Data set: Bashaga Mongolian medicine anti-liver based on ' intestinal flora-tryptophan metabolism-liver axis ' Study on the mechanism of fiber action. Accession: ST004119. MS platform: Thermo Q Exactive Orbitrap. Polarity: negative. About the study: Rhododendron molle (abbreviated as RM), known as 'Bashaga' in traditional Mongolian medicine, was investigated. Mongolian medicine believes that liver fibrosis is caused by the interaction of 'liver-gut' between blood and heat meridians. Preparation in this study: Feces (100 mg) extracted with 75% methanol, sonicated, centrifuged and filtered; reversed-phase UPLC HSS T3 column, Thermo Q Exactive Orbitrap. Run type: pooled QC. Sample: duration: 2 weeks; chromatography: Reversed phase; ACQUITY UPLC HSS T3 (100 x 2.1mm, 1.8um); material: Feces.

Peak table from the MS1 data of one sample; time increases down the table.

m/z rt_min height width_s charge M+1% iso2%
459.275 4.42 1.2e5 17 - - -
287.223 4.45 3.7e5 11 1 23 -
211.133 4.45 3.2e5 9 - - -
671.275 4.45 2.8e5 9 1 39 -
346.059 4.45 2.0e5 9 - - -
321.170 4.45 1.8e5 9 - - -
354.009 4.45 1.8e5 7 - - -
369.091 4.45 1.7e5 7 - - -
319.040 4.45 1.0e5 9 - - -
565.283 4.45 6.7e4 17 - - -
500.297 4.45 6.4e4 9 - - -
379.249 4.45 4.0e4 9 - - -
488.275 4.45 3.0e4 15 - - -
371.153 4.45 2.8e4 9 - - -
503.338 4.49 3.2e5 11 1 33 -
675.306 4.49 2.3e5 11 1 37 -
359.280 4.49 2.1e5 11 - - -
253.144 4.49 1.9e5 37 1 15 -
473.291 4.49 1.6e5 13 1 30 -
379.213 4.49 1.5e5 9 - - -
399.238 4.49 1.0e5 37 - - -
861.244 4.49 7.2e4 9 - - -
394.244 4.49 6.4e4 15 - - -
685.254 4.49 6.4e4 9 - - -
385.168 4.49 6.4e4 13 - - -
449.327 4.49 4.3e4 11 - - -
559.348 4.49 3.8e4 13 - - -
439.270 4.49 2.3e4 15 - - -
409.172 4.52 3.5e5 11 1 21 -
526.320 4.52 3.0e5 9 1 37 -
299.186 4.52 2.7e5 9 - - -
286.622 4.52 5.9e4 11 - - -
535.273 4.52 5.8e4 13 - - -
393.265 4.52 3.7e4 13 - - -
395.207 4.52 3.0e4 17 - - -
467.211 4.52 2.6e4 33 - - -
365.233 4.56 1.7e5 9 - - -
485.291 4.60 2.2e5 9 1 31 -
911.501 4.60 1.8e5 9 - - -
553.210 4.60 1.6e5 13 - - -
